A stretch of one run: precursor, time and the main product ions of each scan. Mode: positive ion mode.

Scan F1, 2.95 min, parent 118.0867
# mz	Abund
90.216	20
118.088	100

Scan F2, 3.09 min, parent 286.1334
# mz	Abund
113.059	17
139.079	17
146.101	16
157.139	18
165.091	17
169.121	22
181.123	18
187.106	13
188.072	23
191.105	21
191.875	23
205.121	15
206.913	28
225.037	19
240.160	25
251.133	23
253.081	12
253.143	16
267.153	21
282.875	10
284.274	12
286.134	100

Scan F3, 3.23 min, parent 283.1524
# mz	Abund
100.047	33
111.113	30
123.115	38
157.106	41
167.020	35
172.102	34
174.100	32
184.105	38
188.110	34
191.105	32
193.072	39
194.109	29
240.139	37
249.752	34
261.045	81
262.036	29
265.137	39
265.166	35
267.047	29
267.171	30
279.049	47
283.156	100

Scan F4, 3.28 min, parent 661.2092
# mz	Abund
164.928	38
173.060	42
181.051	100
181.085	38
193.086	55
209.078	39
213.109	46
310.167	46
319.118	72
333.131	40
335.180	41
351.113	46
351.181	36
359.077	49
378.271	37
394.115	36
404.142	39
416.266	42
435.157	37
568.982	39
608.245	40
626.506	42

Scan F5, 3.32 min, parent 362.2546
# mz	Abund
85.104	47
107.091	46
111.115	46
147.072	44
151.078	53
162.068	100
163.078	65
171.120	46
171.945	40
185.137	46
203.127	41
230.144	49
263.244	46
284.958	58
286.110	44
309.212	46
325.196	43
327.149	43
327.231	49
327.275	47
328.236	54
345.242	42

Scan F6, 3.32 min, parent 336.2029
# mz	Abund
90.063	75
91.053	58
115.070	52
139.040	71
147.080	86
148.112	65
151.093	77
153.091	70
167.141	86
181.122	84
227.039	52
227.159	66
228.032	68
235.150	62
237.142	77
245.143	86
253.131	100
283.156	83
289.175	56
301.100	75
301.169	57
303.243	66

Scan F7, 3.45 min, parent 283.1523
# mz	Abund
107.085	32
134.089	39
159.116	37
173.097	46
181.123	41
181.160	44
183.027	39
183.087	37
191.108	33
205.127	36
205.209	43
209.086	29
223.132	29
225.129	32
229.129	31
250.107	31
265.247	29
266.142	27
267.086	33
267.138	33
267.161	33
283.149	100

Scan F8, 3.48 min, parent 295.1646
# mz	Abund
90.973	22
108.099	38
121.103	22
123.078	28
127.111	44
131.084	27
138.134	25
149.095	28
165.089	30
167.145	34
204.126	31
211.089	32
215.219	31
231.176	27
242.158	28
251.171	24
254.084	25
259.157	35
271.058	28
277.153	100
279.167	34
295.161	48

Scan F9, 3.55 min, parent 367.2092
# mz	Abund
85.063	35
101.058	38
103.074	33
109.091	32
120.064	28
138.094	26
182.957	21
185.099	24
222.115	29
237.105	24
243.102	26
251.122	33
268.276	21
329.195	26
331.225	21
349.162	20
350.994	21
353.935	24
365.132	38
365.157	19
365.194	24
367.204	100

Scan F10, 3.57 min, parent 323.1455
# mz	Abund
89.941	13
109.062	10
119.081	22
136.074	11
141.086	12
152.079	10
161.015	15
179.122	14
181.045	10
183.092	12
196.984	15
202.954	13
210.093	17
215.143	11
219.103	11
247.148	14
255.058	11
287.110	11
305.170	14
307.191	11
307.693	12
323.147	100

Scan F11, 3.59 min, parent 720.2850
# mz	Abund
137.059	12
151.036	16
152.040	15
162.058	14
163.095	16
181.049	100
199.057	22
204.080	17
217.118	14
240.074	17
295.090	14
324.147	15
326.093	12
331.151	24
343.104	18
361.904	13
401.084	14
441.153	16
465.154	14
511.194	18
672.639	13
692.264	13

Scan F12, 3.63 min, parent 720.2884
# mz	Abund
168.068	21
181.050	100
182.061	30
183.049	25
199.060	22
205.047	20
217.127	25
271.100	34
328.110	25
329.004	21
331.161	22
343.098	21
357.147	25
392.283	20
409.002	21
477.983	20
496.155	20
557.114	21
566.041	20
659.378	22
674.249	20
686.210	21

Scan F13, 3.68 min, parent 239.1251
# mz	Abund
123.119	100
151.112	48
161.128	62
177.111	41
183.114	39
195.122	43
223.123	55
225.171	5
229.108	38

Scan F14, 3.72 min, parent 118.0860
# mz	Abund
118.049	8
118.086	100
118.563	13

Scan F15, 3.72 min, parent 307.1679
# mz	Abund
93.065	81
95.051	76
99.079	72
107.052	89
122.061	72
133.097	75
134.064	69
163.070	71
172.091	67
179.106	58
182.079	92
185.115	65
206.150	58
209.049	79
233.188	60
235.131	100
241.101	60
242.164	65
252.208	89
265.063	67
284.080	74
285.029	81

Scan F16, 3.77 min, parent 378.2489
# mz	Abund
137.061	37
175.074	39
188.129	45
191.110	37
206.116	41
217.139	37
221.132	43
247.204	38
293.178	61
297.119	54
307.185	41
308.196	47
313.199	39
323.214	43
324.226	49
340.251	47
341.194	100
341.246	57
343.180	55
343.215	56
344.212	47
359.209	64

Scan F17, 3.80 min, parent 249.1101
# mz	Abund
123.087	35
152.054	35
183.165	7
189.999	23
222.180	36
231.140	20
244.984	3
247.108	25
249.112	100

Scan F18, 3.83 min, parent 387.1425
# mz	Abund
135.081	48
167.068	92
175.072	50
192.090	50
233.054	50
237.071	46
259.077	48
259.183	50
277.080	46
279.116	50
280.103	54
307.087	48
319.099	53
337.115	100
339.148	53
351.127	64
353.235	69
369.133	50
370.020	69
371.147	48
384.729	48
387.138	54

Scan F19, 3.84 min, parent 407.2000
# mz	Abund
83.050	68
121.062	45
140.066	51
151.075	53
166.058	52
196.984	40
228.131	50
245.158	45
246.068	39
247.086	51
248.084	39
315.169	43
323.156	39
324.140	57
333.142	42
341.202	40
348.192	47
365.286	48
371.212	54
373.239	49
405.226	92
407.204	100

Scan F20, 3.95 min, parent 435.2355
# mz	Abund
125.055	54
141.103	47
151.066	61
173.099	65
177.110	66
181.123	56
191.077	50
208.136	54
213.109	100
221.120	58
227.138	52
229.093	55
231.123	55
246.221	50
283.106	50
362.279	62
384.109	56
399.251	55
401.220	66
417.261	49
433.254	53
435.232	81

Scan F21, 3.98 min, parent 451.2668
# mz	Abund
101.066	32
133.101	27
137.059	25
144.075	25
155.101	33
163.072	26
199.118	29
201.030	26
209.077	28
220.060	32
223.132	25
227.117	25
237.154	25
250.063	37
273.160	29
278.193	33
283.149	29
416.242	31
432.284	26
433.244	31
433.302	26
451.265	100

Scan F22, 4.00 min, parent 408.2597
# mz	Abund
121.105	41
125.055	40
149.093	35
158.092	37
177.090	35
189.011	45
190.117	35
205.084	37
217.148	51
219.118	33
238.119	33
245.134	100
307.160	34
327.088	37
341.227	31
353.235	44
371.198	33
373.217	75
381.115	33
389.128	37
391.209	37
391.413	46

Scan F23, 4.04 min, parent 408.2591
# mz	Abund
75.042	43
125.098	62
157.084	45
167.108	46
171.101	36
189.121	49
217.143	44
227.126	38
231.121	38
251.089	46
297.243	37
327.082	34
331.225	39
332.131	49
333.095	35
349.191	45
356.222	46
362.196	33
373.223	100
374.234	49
383.167	35
391.933	39

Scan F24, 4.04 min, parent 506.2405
# mz	Abund
135.046	19
137.064	23
157.081	18
161.060	19
165.097	26
165.132	25
189.112	19
193.081	20
203.071	39
209.081	21
221.129	26
235.069	30
309.148	100
310.153	28
311.157	20
315.152	18
343.151	25
359.048	19
446.116	20
471.199	30
491.111	20
506.247	19

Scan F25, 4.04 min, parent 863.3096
# mz	Abund
164.926	60
193.056	77
193.086	61
199.096	52
205.057	82
218.089	59
219.065	51
266.054	68
277.099	64
293.110	59
311.099	50
329.087	59
406.822	48
413.218	49
435.125	52
439.135	54
453.130	53
466.253	56
598.125	50
698.203	49
861.302	50
863.298	100

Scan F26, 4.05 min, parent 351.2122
# mz	Abund
93.073	75
111.117	76
114.093	75
163.034	75
186.098	85
205.118	65
209.121	71
212.144	58
217.163	72
228.065	72
241.160	65
255.195	63
284.053	60
286.033	70
293.188	71
310.209	99
322.203	65
327.096	70
328.071	65
329.076	63
345.061	87
349.194	100

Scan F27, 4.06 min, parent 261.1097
# mz	Abund
99.101	18
125.093	36
136.086	23
148.015	9
170.995	24
205.002	22
225.150	40
227.159	24
259.119	30
261.114	100

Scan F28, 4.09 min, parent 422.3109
# mz	Abund
95.086	47
109.101	52
125.057	62
155.110	54
159.111	50
160.952	60
171.113	60
174.126	72
181.123	53
188.138	52
224.980	51
229.142	100
247.148	53
257.177	50
269.186	91
325.086	52
352.262	55
365.218	69
370.276	72
373.135	70
389.108	48
403.206	48

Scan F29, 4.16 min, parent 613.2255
# mz	Abund
181.049	100
187.076	50
189.132	41
256.129	56
277.203	42
313.147	50
333.026	49
338.179	49
352.191	45
355.118	44
355.178	41
356.119	41
377.201	47
395.202	42
399.132	44
417.155	42
422.222	39
436.183	39
451.485	42
489.056	40
493.162	53
538.342	39

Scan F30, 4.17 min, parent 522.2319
# mz	Abund
126.098	29
133.058	26
140.068	23
150.073	24
165.089	24
177.059	24
180.087	26
185.066	28
189.140	28
228.119	24
242.019	24
272.097	26
278.195	24
279.083	22
325.142	100
326.147	24
453.155	26
498.492	27
505.305	24
507.494	58
507.547	23
520.255	28

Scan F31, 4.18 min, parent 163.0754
# mz	Abund
90.076	34
105.034	94
107.050	41
108.863	5
129.089	41
163.078	100

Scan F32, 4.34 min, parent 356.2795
# mz	Abund
95.088	7
105.070	8
123.118	9
139.049	6
144.070	7
149.059	7
151.088	8
167.103	7
175.135	8
227.132	6
235.135	7
241.143	16
251.288	8
283.069	7
287.164	8
323.196	13
331.215	6
337.200	6
339.203	6
339.310	8
351.188	8
356.279	100

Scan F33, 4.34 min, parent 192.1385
# mz	Abund
91.058	34
119.048	44
120.053	26
137.061	21
161.060	25
188.045	27
192.141	100

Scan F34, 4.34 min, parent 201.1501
# mz	Abund
93.040	28
98.994	86
127.113	57
144.042	100
145.123	78
149.098	98
161.965	84
183.157	95

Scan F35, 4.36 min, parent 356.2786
# mz	Abund
93.067	23
111.079	18
119.084	18
167.067	17
179.074	18
219.133	20
220.931	17
235.138	31
248.087	25
261.222	21
284.221	20
286.121	21
295.914	20
303.160	22
313.200	20
319.198	18
319.223	17
322.253	18
323.192	17
323.221	19
340.233	20
356.282	100

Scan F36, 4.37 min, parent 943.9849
# mz	Abund
163.075	34
177.055	27
183.146	29
201.053	26
233.109	30
245.087	30
289.175	32
293.110	29
297.160	28
338.197	29
359.217	38
418.165	34
494.253	48
503.172	29
505.797	36
507.372	34
511.154	37
513.178	32
543.224	32
614.237	37
696.245	32
943.997	100

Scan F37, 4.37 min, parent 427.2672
# mz	Abund
123.113	44
143.103	52
155.104	50
171.099	35
183.116	35
192.085	35
208.099	37
216.077	50
217.083	49
225.144	34
227.084	34
227.129	41
235.162	36
272.097	37
305.087	37
318.166	54
336.996	45
360.205	48
393.268	53
411.220	46
425.210	50
425.248	100

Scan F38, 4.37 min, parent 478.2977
# mz	Abund
98.108	58
103.076	45
133.060	53
140.090	69
149.100	50
166.823	49
167.067	55
175.075	49
217.145	100
246.134	45
254.912	46
281.126	46
293.178	47
311.229	55
321.126	55
377.263	48
407.279	56
423.162	44
425.258	45
441.244	88
459.262	56
461.231	60

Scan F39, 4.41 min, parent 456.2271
# mz	Abund
97.099	15
111.081	15
114.089	17
143.184	18
154.118	18
167.067	16
211.092	32
212.136	22
219.165	17
239.125	100
240.126	24
245.142	24
251.099	16
267.119	25
303.153	21
304.095	16
377.159	15
387.217	16
397.212	16
411.148	15
441.275	19
456.226	32

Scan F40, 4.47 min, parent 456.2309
# mz	Abund
101.026	28
132.110	19
139.845	27
154.098	20
165.092	28
173.840	24
193.105	21
209.086	31
212.133	23
245.136	22
248.300	21
250.089	22
286.111	18
291.105	18
301.152	21
347.091	27
403.038	19
438.174	39
440.161	20
441.154	26
442.278	20
456.230	100

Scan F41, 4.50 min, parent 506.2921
# mz	Abund
122.096	44
163.113	55
171.102	90
213.130	51
227.126	50
241.147	45
243.140	44
245.138	89
246.143	45
253.122	50
259.161	66
261.181	48
290.168	45
325.104	47
337.109	45
395.198	44
441.250	52
453.258	61
471.264	100
472.261	49
489.351	45
490.389	66

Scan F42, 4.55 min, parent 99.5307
# mz	Abund
88.024	48
90.523	46
92.217	40
97.028	100
97.540	53
99.529	49

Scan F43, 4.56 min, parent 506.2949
# mz	Abund
97.101	44
114.091	44
133.085	52
187.144	45
192.112	48
196.045	45
209.089	55
211.089	48
221.159	51
227.129	63
243.143	44
245.137	57
255.188	45
285.092	51
307.150	43
308.049	45
341.664	48
351.222	45
453.252	100
458.788	46
489.314	52
502.971	61

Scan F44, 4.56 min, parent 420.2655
# mz	Abund
93.073	77
97.099	62
139.077	61
151.051	63
171.102	65
171.138	55
191.102	66
229.138	60
233.115	55
243.121	51
253.074	59
298.278	77
302.167	55
308.189	55
330.115	54
369.221	100
374.180	64
387.283	75
388.234	54
399.128	51
401.270	60
417.086	51

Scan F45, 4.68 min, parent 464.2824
# mz	Abund
127.113	51
133.068	100
157.101	61
203.062	66
209.083	78
223.165	55
231.116	57
236.056	46
241.145	52
245.093	58
246.140	59
251.130	62
280.119	56
315.170	62
326.974	65
362.162	50
411.253	60
429.153	47
429.196	94
429.250	51
430.254	62
435.220	60

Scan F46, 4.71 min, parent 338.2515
# mz	Abund
109.027	36
113.074	30
125.095	31
144.087	37
145.050	100
163.060	12
181.086	38
199.149	37
205.192	4
217.201	35
229.039	31
245.189	32
303.305	4
305.136	38
305.164	26
320.297	20
321.148	38
321.212	26

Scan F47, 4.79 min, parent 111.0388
# mz	Abund
79.015	17
88.024	92
90.007	73
99.016	100
100.033	87

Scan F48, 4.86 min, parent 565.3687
# mz	Abund
107.050	30
117.036	30
123.045	34
140.068	33
168.112	36
199.090	36
234.142	34
261.149	36
270.175	31
280.103	31
295.685	37
340.130	31
368.130	32
372.137	30
378.268	39
411.289	31
412.257	39
529.332	40
554.785	38
562.334	44
563.356	66
565.364	100

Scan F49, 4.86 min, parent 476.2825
# mz	Abund
79.059	40
139.117	37
161.095	30
175.082	33
175.122	35
200.147	39
204.086	41
212.141	32
227.128	32
241.141	37
253.143	100
280.097	31
292.756	41
314.693	36
316.293	36
317.145	33
382.237	32
423.284	31
441.246	67
445.201	30
455.265	31
456.866	35

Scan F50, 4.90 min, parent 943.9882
# mz	Abund
95.051	24
184.073	26
185.083	31
211.135	31
233.079	26
241.969	27
244.095	26
257.072	27
326.108	24
398.815	27
422.218	27
439.244	29
440.132	27
526.850	30
551.970	31
635.244	24
682.316	27
683.402	30
692.262	26
881.301	34
940.457	28
943.991	100

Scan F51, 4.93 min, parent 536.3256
# mz	Abund
87.046	96
184.079	71
191.108	100
244.033	84
244.114	80
247.130	95
261.190	79
293.175	60
306.078	68
334.199	72
369.229	68
376.264	66
418.171	63
419.188	72
427.467	71
437.259	61
469.112	71
475.302	62
518.312	73
533.289	87
534.320	72
534.381	72

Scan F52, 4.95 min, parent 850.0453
# mz	Abund
125.095	48
151.085	73
175.986	59
214.132	71
246.231	48
262.203	67
278.154	48
315.120	57
337.098	53
341.202	57
357.114	57
389.191	59
409.203	51
427.409	54
483.258	51
491.292	62
505.091	51
531.268	46
535.335	57
563.094	50
808.003	100
828.548	50

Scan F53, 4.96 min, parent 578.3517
# mz	Abund
112.085	50
137.089	44
140.071	41
151.039	41
161.063	47
183.125	45
217.095	41
224.137	100
235.135	53
236.173	42
336.230	44
404.156	46
432.215	47
436.229	44
453.265	42
463.227	44
465.249	42
501.243	56
523.238	48
534.990	46
575.288	55
575.424	43

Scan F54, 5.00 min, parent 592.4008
# mz	Abund
95.049	55
126.102	46
135.005	43
195.036	41
211.123	39
227.124	100
232.124	58
245.146	63
275.138	41
275.194	44
296.232	44
327.064	43
338.263	56
364.853	39
369.214	41
387.232	41
399.232	50
508.344	45
510.354	49
557.295	54
557.375	52
575.345	40

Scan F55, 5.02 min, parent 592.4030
# mz	Abund
143.115	47
157.074	43
179.105	44
189.118	41
195.139	41
227.130	41
245.139	54
248.166	44
253.223	36
317.174	38
345.224	40
348.244	36
351.239	41
382.094	37
399.236	100
439.272	47
519.014	36
521.343	36
537.354	41
539.372	36
557.291	40
577.354	36

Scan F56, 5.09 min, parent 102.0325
# mz	Abund
79.019	22
88.022	100
88.069	5
96.077	23
97.028	19

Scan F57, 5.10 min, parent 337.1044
# mz	Abund
102.054	76
142.939	80
189.123	73
199.149	49
217.160	35
225.103	27
233.161	45
265.147	52
296.147	100
297.054	32
303.219	64
317.209	61
318.230	41
319.199	57
319.234	47
319.287	51
333.872	23
335.222	94
335.250	17
335.297	48

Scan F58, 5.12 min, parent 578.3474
# mz	Abund
103.043	84
111.044	73
113.072	64
123.056	66
123.082	79
137.064	69
139.080	100
167.108	71
220.120	69
227.126	71
243.121	69
349.209	71
375.020	91
375.214	95
385.232	66
403.250	64
414.699	76
419.262	69
424.128	65
520.319	65
541.285	72
541.349	73

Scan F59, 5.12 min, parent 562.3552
# mz	Abund
87.044	88
89.059	67
99.050	78
153.096	80
171.099	78
192.068	70
194.135	68
197.157	76
213.121	68
231.101	70
261.142	67
303.202	89
314.179	66
315.200	66
447.288	70
504.292	75
514.112	68
524.344	86
526.349	83
528.257	80
542.353	72
560.390	100

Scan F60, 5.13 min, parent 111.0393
# mz	Abund
77.997	39
88.019	33
90.526	35
98.512	100
99.007	46
99.531	46
102.188	7
107.517	31
107.835	14
108.542	43

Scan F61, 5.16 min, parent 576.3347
# mz	Abund
109.112	87
162.137	86
197.112	84
239.179	86
268.166	84
271.173	84
295.224	84
297.119	81
298.111	89
303.818	84
337.244	84
346.247	94
363.199	90
385.217	95
387.287	100
393.166	90
437.259	86
493.295	89
501.991	92
508.775	92
515.099	94
523.299	92

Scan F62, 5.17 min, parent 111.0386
# mz	Abund
79.016	54
88.023	100
91.960	13
99.014	47

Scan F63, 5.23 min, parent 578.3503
# mz	Abund
154.934	44
207.136	36
221.115	35
227.126	44
230.192	41
245.131	40
264.158	48
291.116	100
295.197	36
315.180	35
400.229	35
406.261	35
408.448	36
423.215	46
442.123	67
495.301	38
499.285	41
557.279	45
558.363	36
559.778	45
575.328	43
576.451	39

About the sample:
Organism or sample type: Homo sapiens
Instrument: maXis
Run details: method: C18 positive ESI, maXis Q-TOF; material: skin swab, Face; clinical group: healthy; time: week 9; treatment: personal products resumed
Study: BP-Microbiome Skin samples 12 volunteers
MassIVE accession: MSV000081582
